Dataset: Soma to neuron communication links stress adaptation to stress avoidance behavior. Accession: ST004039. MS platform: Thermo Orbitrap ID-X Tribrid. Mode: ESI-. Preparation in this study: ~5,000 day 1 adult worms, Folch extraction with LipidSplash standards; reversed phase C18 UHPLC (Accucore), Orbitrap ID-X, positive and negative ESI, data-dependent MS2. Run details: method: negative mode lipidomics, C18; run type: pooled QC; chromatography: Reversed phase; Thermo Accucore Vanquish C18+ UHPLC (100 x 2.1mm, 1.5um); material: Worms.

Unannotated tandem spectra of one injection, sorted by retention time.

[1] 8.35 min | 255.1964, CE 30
{87.0084, 8}
{255.1967, 100}

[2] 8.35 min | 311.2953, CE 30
{152.8917, 7}
{311.2958, 100}

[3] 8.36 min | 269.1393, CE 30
{84.0440, 69}
{269.1416, 100}

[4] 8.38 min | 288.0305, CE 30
{59.0138, 100}
{185.9620, 3}
{203.9731, 12}
{227.9726, 17}

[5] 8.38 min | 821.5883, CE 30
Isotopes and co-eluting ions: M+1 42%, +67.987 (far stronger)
{99.0085, 100}
{129.0219, 10}
{162.9090, 10}
{665.2896, 11}

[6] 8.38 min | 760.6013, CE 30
{212.9634, 18}
{277.2183, 81}
{279.2326, 100}
{281.2471, 17}
{303.2339, 64}
{304.2346, 23}
{305.2507, 58}
{306.2537, 32}
{519.9338, 15}

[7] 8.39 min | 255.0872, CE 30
{90.8923, 100}

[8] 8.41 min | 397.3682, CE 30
{118.1477, 53}
{188.2253, 53}
{209.1553, 100}
{235.1440, 55}

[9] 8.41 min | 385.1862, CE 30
{59.0139, 100}
{113.0610, 62}
{152.8080, 45}
{255.7130, 50}
{255.7504, 51}
{346.8843, 50}

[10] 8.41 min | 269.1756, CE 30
{72.9928, 94}
{269.1773, 100}

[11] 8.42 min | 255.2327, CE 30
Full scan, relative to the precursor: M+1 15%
{87.0089, 1}
{255.2324, 100}

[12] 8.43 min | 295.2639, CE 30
{107.9048, 13}
{295.2651, 100}

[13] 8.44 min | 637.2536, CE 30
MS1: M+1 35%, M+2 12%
{76.0365, 14}
{129.8334, 12}
{153.0128, 12}
{426.1105, 14}
{493.1403, 57}
{561.2013, 100}
{562.2093, 22}
{577.2331, 95}
{578.2295, 34}

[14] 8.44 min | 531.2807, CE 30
{59.0138, 100}
{60.0271, 60}
{74.9119, 57}
{74.9700, 60}
{117.8905, 55}
{159.9882, 54}

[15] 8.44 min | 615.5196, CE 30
{67.1962, 100}
{116.3277, 91}
{124.3302, 77}

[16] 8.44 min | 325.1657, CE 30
{277.7236, 100}

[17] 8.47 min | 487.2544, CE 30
{59.0138, 100}
{78.5584, 24}
{98.3518, 29}
{121.0300, 24}
{218.3452, 29}
{472.8965, 29}

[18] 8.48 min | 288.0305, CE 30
{59.0138, 100}
{185.9626, 6}
{203.9737, 9}
{227.9727, 14}
{228.9808, 4}

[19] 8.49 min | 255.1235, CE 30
{87.0088, 69}
{255.1236, 100}

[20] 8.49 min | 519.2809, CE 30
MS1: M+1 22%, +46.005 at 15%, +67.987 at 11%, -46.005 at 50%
{59.0139, 100}
{113.0604, 39}
{125.0083, 31}
{233.2331, 35}

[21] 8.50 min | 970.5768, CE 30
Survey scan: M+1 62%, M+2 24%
{119.5368, 3}
{132.2245, 4}
{141.0169, 100}
{145.2608, 3}
{272.8544, 3}
{305.2461, 7}

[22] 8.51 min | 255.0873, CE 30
{66.0217, 100}

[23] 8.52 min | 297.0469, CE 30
{113.9989, 40}
{121.0296, 48}
{297.0466, 100}

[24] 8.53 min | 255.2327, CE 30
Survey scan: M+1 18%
{87.0086, 1}
{255.2325, 100}

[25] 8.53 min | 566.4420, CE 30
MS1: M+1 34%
{99.0086, 100}

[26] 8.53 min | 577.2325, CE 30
{66.8925, 24}
{169.0951, 24}
{493.1390, 100}
{561.2003, 73}
{577.2306, 34}

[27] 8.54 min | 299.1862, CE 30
{59.0137, 49}
{87.0088, 35}
{97.0657, 47}
{299.1891, 100}

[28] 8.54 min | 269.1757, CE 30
{269.1024, 10}
{269.1769, 17}
{269.2128, 78}
{269.2493, 100}

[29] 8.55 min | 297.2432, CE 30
{297.0483, 6}
{297.2019, 9}
{297.2426, 100}
{297.2791, 12}

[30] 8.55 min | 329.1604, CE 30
{53.5292, 24}
{57.3067, 23}
{59.0139, 100}
{75.6777, 24}
{76.6956, 27}
{77.4695, 24}
{83.3959, 27}
{143.0713, 35}
{232.4967, 26}
{329.1628, 85}

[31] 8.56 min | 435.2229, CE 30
{53.3678, 96}
{61.7473, 92}
{112.4386, 88}
{141.4583, 96}
{145.9128, 95}
{151.8090, 94}
{194.5173, 100}

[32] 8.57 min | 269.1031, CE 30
{72.9933, 100}

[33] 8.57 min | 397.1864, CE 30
{87.0087, 87}
{222.0761, 100}

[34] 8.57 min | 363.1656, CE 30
{51.8977, 43}
{57.0346, 45}
{59.0139, 100}
{113.0615, 59}
{209.9935, 41}

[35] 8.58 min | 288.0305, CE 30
{59.0138, 100}
{185.9623, 3}
{203.9735, 15}
{227.9727, 16}
{228.9802, 6}

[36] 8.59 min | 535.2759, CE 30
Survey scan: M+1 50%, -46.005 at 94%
{59.0139, 100}
{109.0580, 88}
{136.8703, 76}
{184.8862, 90}
{353.9324, 89}

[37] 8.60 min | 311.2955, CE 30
{211.1339, 22}
{223.2069, 43}
{233.2451, 26}
{267.1976, 26}
{311.2979, 100}

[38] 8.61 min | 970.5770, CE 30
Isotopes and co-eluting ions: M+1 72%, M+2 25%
{135.5452, 7}
{141.0168, 100}
{303.2979, 8}

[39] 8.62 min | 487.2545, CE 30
{59.0139, 100}
{114.1020, 38}
{275.0763, 31}
{307.8479, 31}
{371.0051, 42}

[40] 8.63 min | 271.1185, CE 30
{59.0139, 59}
{227.1290, 25}
{271.1206, 100}

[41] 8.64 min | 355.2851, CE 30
{56.8958, 55}
{59.0138, 100}
{73.0178, 53}
{337.2779, 54}
{355.2888, 88}

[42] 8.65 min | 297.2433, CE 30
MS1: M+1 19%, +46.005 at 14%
{297.1336, 5}
{297.1731, 7}
{297.2033, 9}
{297.2431, 100}
{297.2805, 15}

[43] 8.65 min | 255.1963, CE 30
{125.8434, 5}
{255.1970, 100}

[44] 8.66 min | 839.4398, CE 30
{168.0433, 7}
{224.0708, 4}
{231.2132, 5}
{253.2178, 5}
{275.2015, 100}
{276.2052, 45}
{277.2175, 35}
{278.2211, 11}
{279.2324, 16}
{280.2361, 7}
{281.2485, 95}
{282.2522, 39}
{301.1660, 48}
{303.2346, 4}
{506.3273, 7}
{507.3289, 5}
{764.5231, 15}
{765.5255, 37}

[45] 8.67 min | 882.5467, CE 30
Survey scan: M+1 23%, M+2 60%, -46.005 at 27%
{108.6515, 14}
{141.0168, 100}
{158.0178, 15}
{163.3273, 17}
{285.6814, 14}
{311.3656, 14}

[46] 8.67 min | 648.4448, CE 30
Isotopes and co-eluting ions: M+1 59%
{99.0084, 100}
{103.3056, 18}
{129.2132, 22}
{135.3976, 19}
{164.5621, 21}
{191.4218, 17}
{193.9783, 18}

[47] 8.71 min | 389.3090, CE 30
{59.0139, 100}
{87.0090, 9}
{188.1540, 6}
{375.0887, 6}

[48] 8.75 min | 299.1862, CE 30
{59.0138, 52}
{67.0660, 24}
{87.0091, 43}
{113.0609, 24}
{299.1882, 100}

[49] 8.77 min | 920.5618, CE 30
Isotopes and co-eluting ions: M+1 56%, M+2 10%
{141.0168, 100}
{199.7695, 12}
{423.5559, 11}

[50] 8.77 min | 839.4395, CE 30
{168.0435, 6}
{224.0694, 5}
{231.2109, 5}
{253.2168, 12}
{254.2227, 4}
{275.2014, 100}
{276.2048, 39}
{279.2344, 5}
{281.2485, 50}
{282.2520, 22}
{289.2173, 7}
{301.1666, 11}
{303.2332, 5}
{304.2375, 4}
{506.3244, 6}
{507.3307, 4}
{764.5258, 11}
{765.5269, 27}

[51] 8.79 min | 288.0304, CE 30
{59.0138, 100}
{185.9633, 5}
{203.9730, 12}
{227.9729, 17}
{228.9808, 5}

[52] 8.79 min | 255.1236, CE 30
{211.1341, 79}
{255.1243, 100}

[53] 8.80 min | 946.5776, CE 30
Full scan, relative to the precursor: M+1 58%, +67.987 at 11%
{141.0169, 100}
{358.0441, 7}
{670.5640, 8}
{797.8660, 8}

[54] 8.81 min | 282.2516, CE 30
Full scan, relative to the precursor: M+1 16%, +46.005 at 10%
{62.0833, 6}
{205.7012, 6}
{227.8224, 5}
{282.2520, 100}

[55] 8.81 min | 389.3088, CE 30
{59.0139, 100}
{87.0085, 11}
{92.1183, 6}
{234.0701, 5}

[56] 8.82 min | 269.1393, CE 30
{169.0040, 100}

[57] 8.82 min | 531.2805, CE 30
{59.0138, 100}
{66.2514, 38}
{73.8052, 33}
{76.1843, 37}
{88.9454, 38}
{140.7496, 46}
{237.4781, 41}
{271.4721, 45}
{295.8952, 37}
{495.6270, 46}

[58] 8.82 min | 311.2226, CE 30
{240.8613, 40}
{311.2225, 100}

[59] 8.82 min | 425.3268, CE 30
{134.0118, 32}
{160.1585, 33}
{226.9392, 37}
{425.3270, 100}

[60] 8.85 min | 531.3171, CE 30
{59.0139, 100}
{111.0686, 38}
{271.1855, 39}
{511.7654, 40}

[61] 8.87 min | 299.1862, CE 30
{59.0138, 48}
{87.0086, 82}
{299.1888, 100}

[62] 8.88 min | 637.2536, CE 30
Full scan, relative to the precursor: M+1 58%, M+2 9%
{290.8510, 17}
{493.1386, 54}
{561.2013, 100}
{577.2318, 98}

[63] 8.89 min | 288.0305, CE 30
{59.0138, 100}
{185.9621, 3}
{203.9729, 14}
{227.9721, 13}
{228.9797, 4}

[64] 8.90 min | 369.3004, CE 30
{59.0138, 100}
{60.8103, 63}
{65.4631, 52}
{71.2774, 52}
{77.5836, 60}
{80.7819, 50}
{88.9150, 54}
{151.3593, 69}
{151.7505, 67}

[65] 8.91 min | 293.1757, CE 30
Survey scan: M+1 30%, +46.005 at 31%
{189.2304, 31}
{193.1596, 100}
{249.1857, 77}
{293.1776, 62}

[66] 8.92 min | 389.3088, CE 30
{59.0138, 100}
{73.0296, 6}
{254.9452, 6}
{329.1627, 8}

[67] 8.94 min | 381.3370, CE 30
{72.0465, 12}
{381.3363, 100}

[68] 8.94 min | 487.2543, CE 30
{59.0138, 100}
{87.0085, 47}
{139.0774, 42}
{166.1054, 43}

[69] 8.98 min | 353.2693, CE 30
{75.6661, 100}
{79.4968, 78}
{84.3928, 89}
{105.5874, 93}
{117.0135, 94}
{117.2091, 97}

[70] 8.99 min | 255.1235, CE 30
{87.0086, 100}

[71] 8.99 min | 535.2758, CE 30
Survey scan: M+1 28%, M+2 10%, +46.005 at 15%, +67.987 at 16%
{57.5490, 57}
{59.0139, 100}
{61.6854, 57}
{212.8608, 57}
{304.3775, 58}

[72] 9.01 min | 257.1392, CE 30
{51.0611, 26}
{59.0138, 49}
{87.0088, 62}
{127.0399, 34}
{153.0917, 61}
{221.0063, 31}
{257.1413, 100}

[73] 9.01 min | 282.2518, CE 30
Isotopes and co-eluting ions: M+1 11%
{53.1038, 6}
{54.1120, 7}
{77.6117, 8}
{101.0474, 10}
{193.5926, 7}
{241.9134, 7}
{282.2518, 100}

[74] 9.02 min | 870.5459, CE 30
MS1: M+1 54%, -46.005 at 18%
{141.0166, 100}
{297.4057, 12}
{456.4099, 11}
{498.8538, 11}
